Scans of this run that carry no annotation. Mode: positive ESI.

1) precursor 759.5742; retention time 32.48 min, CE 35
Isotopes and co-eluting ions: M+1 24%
249.101|0.203
271.315|0.068
340.877|0.063
392.100|0.052
422.270|0.077
444.246|0.233
478.385|0.729
479.422|0.151
496.392|1.000
497.110|0.085
497.807|0.399
502.457|0.785
503.573|0.665
505.392|0.155
513.052|0.078
526.081|0.081
644.475|0.059
699.385|0.130

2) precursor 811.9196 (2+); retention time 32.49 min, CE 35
666.174|0.064
667.027|0.106
680.243|0.232
680.966|0.391
722.870|0.067
723.653|0.121
728.923|0.045
736.722|0.379
737.454|1.000
789.041|0.235
794.121|0.118
1066.418|0.052
1067.436|0.067
1164.527|0.046
1165.584|0.104
1166.502|0.152
1222.542|0.060
1223.513|0.060

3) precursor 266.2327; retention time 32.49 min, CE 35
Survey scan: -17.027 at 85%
138.056|0.037
166.126|0.136
167.149|0.083
174.062|0.049
195.091|0.032
202.052|0.617
221.039|0.039
221.986|0.044
222.984|0.041
225.096|0.024
238.031|1.000
248.128|0.050
249.156|0.209

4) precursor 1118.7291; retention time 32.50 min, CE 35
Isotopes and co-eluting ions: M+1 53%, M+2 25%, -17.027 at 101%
469.390|1.000
485.154|0.317
648.121|0.265
686.302|0.922
836.878|0.110
956.643|0.365
1091.449|0.363
1101.001|0.541

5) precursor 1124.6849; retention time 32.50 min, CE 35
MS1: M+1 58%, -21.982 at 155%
995.588|0.065
1038.599|0.039
1065.720|0.179
1066.615|1.000
1067.557|0.032
1096.628|0.032
1105.608|0.022
1106.643|0.300

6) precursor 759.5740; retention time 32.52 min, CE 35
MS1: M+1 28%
281.121|0.151
308.205|0.301
365.372|0.240
369.378|0.298
420.311|0.178
434.415|0.231
478.092|0.525
496.176|0.649
497.313|0.449
502.436|1.000
503.410|0.656
504.134|0.298
576.517|0.170
647.611|0.229
717.458|0.334
732.160|0.181
736.282|0.285
740.962|0.311

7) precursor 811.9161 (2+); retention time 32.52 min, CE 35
666.207|0.068
666.989|0.112
680.207|0.217
680.820|0.391
681.484|0.088
722.745|0.054
723.512|0.154
736.644|0.296
737.455|1.000
788.891|0.233
789.662|0.051
793.706|0.050
794.415|0.083
1066.480|0.051
1164.580|0.060
1165.612|0.121
1166.557|0.159
1223.526|0.067

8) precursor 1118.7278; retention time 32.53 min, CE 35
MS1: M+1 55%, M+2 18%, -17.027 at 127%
387.233|0.681
504.470|0.290
665.330|0.337
862.333|0.529
908.966|0.438
987.897|1.000
1019.865|0.449
1058.552|0.835
1074.563|0.953

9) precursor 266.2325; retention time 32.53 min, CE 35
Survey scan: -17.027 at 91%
136.159|0.027
166.043|0.074
167.102|0.061
174.030|0.044
194.176|0.024
195.086|0.035
201.998|0.723
203.113|0.037
222.174|0.059
223.071|0.021
225.045|0.023
230.116|0.034
237.952|1.000
249.186|0.706

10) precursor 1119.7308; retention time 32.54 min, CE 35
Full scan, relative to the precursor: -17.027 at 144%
501.336|0.791
647.310|0.968
682.359|1.000
857.145|0.393
1007.497|0.604
1061.832|0.968

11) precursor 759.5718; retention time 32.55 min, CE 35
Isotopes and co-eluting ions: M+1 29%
281.338|0.220
434.888|0.338
478.443|0.612
479.479|0.232
490.895|0.243
496.545|0.856
497.525|0.283
502.431|1.000
503.357|0.183
551.159|0.194
575.464|0.196
601.841|0.447
605.334|0.151
629.581|0.135
631.027|0.199
634.638|0.100
677.754|0.173
680.560|0.185

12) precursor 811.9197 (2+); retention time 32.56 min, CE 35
666.544|0.104
680.189|0.172
680.949|0.378
722.706|0.037
723.459|0.104
728.461|0.061
736.600|0.297
737.499|1.000
788.853|0.163
789.562|0.056
794.135|0.074
802.582|0.054
1066.633|0.042
1067.495|0.058
1164.560|0.044
1165.520|0.092
1166.533|0.122
1223.594|0.065

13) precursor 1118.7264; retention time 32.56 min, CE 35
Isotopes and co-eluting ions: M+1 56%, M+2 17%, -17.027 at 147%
372.446|0.345
682.070|0.199
826.773|1.000
835.377|0.603
956.443|0.634
957.244|0.169
972.450|0.664
1015.812|0.816
1045.523|0.751

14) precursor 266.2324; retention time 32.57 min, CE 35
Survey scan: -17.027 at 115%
118.898|0.024
166.115|0.072
167.072|0.060
174.133|0.036
201.954|0.528
223.024|0.052
237.968|1.000
249.126|0.113
256.901|0.044
257.729|0.026

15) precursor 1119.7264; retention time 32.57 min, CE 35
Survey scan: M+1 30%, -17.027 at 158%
748.548|0.314
777.207|0.789
796.582|0.373
863.897|0.166
871.416|0.744
989.987|0.457
1049.874|0.473
1083.817|1.000
1102.070|0.219

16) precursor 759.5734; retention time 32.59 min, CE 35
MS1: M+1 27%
250.018|0.129
365.327|0.187
369.410|0.280
429.302|0.161
478.381|0.249
479.347|0.274
496.309|1.000
497.549|0.164
502.233|0.901
503.479|0.238
529.382|0.116
587.430|0.133
603.263|0.217
631.639|0.146
680.627|0.176
686.527|0.140
715.678|0.178
731.448|0.140

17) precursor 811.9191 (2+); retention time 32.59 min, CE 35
666.086|0.045
666.946|0.103
680.181|0.211
680.963|0.419
723.178|0.154
728.594|0.045
736.636|0.299
737.420|1.000
788.969|0.213
793.828|0.050
794.577|0.091
1066.519|0.049
1067.454|0.057
1164.512|0.057
1165.621|0.109
1166.537|0.143
1222.695|0.064
1223.597|0.055

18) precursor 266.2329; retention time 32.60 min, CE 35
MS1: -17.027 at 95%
138.135|0.032
166.119|0.096
167.001|0.066
173.996|0.057
201.986|0.440
202.838|0.026
223.201|0.034
225.088|0.029
230.270|0.021
238.010|1.000
249.122|0.098

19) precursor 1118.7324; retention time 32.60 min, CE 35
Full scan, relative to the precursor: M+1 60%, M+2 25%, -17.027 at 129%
355.169|0.296
430.336|0.794
503.382|0.344
616.732|1.000
668.689|0.766
681.672|0.635
777.473|0.504
994.281|0.768
1072.602|0.214
1086.145|0.175
1100.742|0.805

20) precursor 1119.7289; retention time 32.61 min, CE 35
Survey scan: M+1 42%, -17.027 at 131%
664.044|0.246
682.392|0.900
695.500|0.434
742.145|0.293
744.189|0.564
774.568|0.294
791.515|0.260
794.351|0.306
795.659|0.175
957.243|0.297
1048.133|0.251
1083.541|0.521
1087.240|0.409
1089.086|0.252
1101.542|1.000

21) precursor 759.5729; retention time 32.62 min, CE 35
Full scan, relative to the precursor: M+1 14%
281.197|0.313
282.155|0.172
365.029|0.115
415.264|0.080
454.922|0.444
465.230|0.116
478.389|0.492
482.676|0.103
496.464|0.623
497.321|0.146
502.263|1.000
503.430|0.404
520.367|0.142
547.315|0.355
607.552|0.108
618.863|0.119
673.214|0.206
741.013|0.418

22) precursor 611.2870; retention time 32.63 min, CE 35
195.098|0.107
196.130|0.088
236.081|0.070
366.290|0.135
367.252|0.116
369.217|0.061
370.219|0.090
397.228|0.383
398.260|0.655
399.262|0.885
436.184|0.080
437.186|0.069
438.197|0.112
448.323|0.203
449.282|0.599
450.326|1.000
579.256|0.408
593.261|0.062

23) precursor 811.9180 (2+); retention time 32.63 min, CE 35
666.397|0.094
667.126|0.123
680.198|0.236
680.996|0.514
723.573|0.162
728.250|0.079
729.069|0.056
736.897|0.642
737.694|1.000
789.059|0.221
794.216|0.137
802.649|0.054
1067.444|0.085
1164.499|0.053
1165.505|0.143
1166.536|0.239
1222.760|0.077
1223.586|0.091

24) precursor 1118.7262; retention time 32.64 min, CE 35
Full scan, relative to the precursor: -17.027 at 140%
583.134|0.225
724.743|0.132
812.172|0.338
1018.391|0.117
1067.298|1.000
1075.932|0.225

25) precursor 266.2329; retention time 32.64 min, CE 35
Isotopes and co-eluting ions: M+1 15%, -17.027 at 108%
138.023|0.046
166.129|0.109
167.056|0.081
173.954|0.093
202.051|0.688
202.910|0.031
220.937|0.029
237.983|1.000
239.127|0.032
249.077|0.661
250.941|0.021

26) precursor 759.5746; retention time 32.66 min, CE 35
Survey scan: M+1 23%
351.178|0.085
417.422|0.112
478.313|0.398
479.500|0.243
496.279|0.261
497.538|0.044
503.473|1.000
520.615|0.143
521.395|0.046
526.890|0.095
575.206|0.041
597.445|0.181
643.233|0.090
716.301|0.092
722.988|0.188
723.590|0.108
740.908|0.059
744.486|0.183

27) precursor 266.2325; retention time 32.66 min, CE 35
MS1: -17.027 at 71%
166.074|0.088
167.165|0.076
174.151|0.074
194.929|0.024
202.049|0.583
220.829|0.024
238.003|1.000
248.097|0.030
249.146|0.125

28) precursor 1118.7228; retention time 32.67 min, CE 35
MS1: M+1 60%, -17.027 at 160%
810.278|0.130
857.425|1.000
1100.737|0.258

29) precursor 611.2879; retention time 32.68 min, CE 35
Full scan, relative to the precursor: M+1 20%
195.058|0.148
196.166|0.099
237.214|0.056
366.245|0.064
367.300|0.089
368.314|0.066
369.212|0.063
370.276|0.086
397.235|0.262
398.239|0.685
399.222|0.925
437.177|0.102
438.123|0.122
448.280|0.233
449.280|0.705
450.221|1.000
579.225|0.487
593.222|0.059

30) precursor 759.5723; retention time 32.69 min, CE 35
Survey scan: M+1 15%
365.209|0.040
375.740|0.053
392.466|0.046
411.295|0.040
450.471|0.064
478.364|0.173
479.307|0.059
496.300|0.604
502.293|1.000
503.184|0.069
506.944|0.074
520.291|0.093
581.062|0.067
597.214|0.101
645.090|0.049
669.558|0.124
697.278|0.039
741.205|0.052

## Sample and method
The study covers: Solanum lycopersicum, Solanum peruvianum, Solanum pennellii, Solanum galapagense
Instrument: LTQ-FT (Thermo Fisher Scientific)
Run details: organism: Solanum peruvianum; cultivar: LA3858; tissue: fruit
Data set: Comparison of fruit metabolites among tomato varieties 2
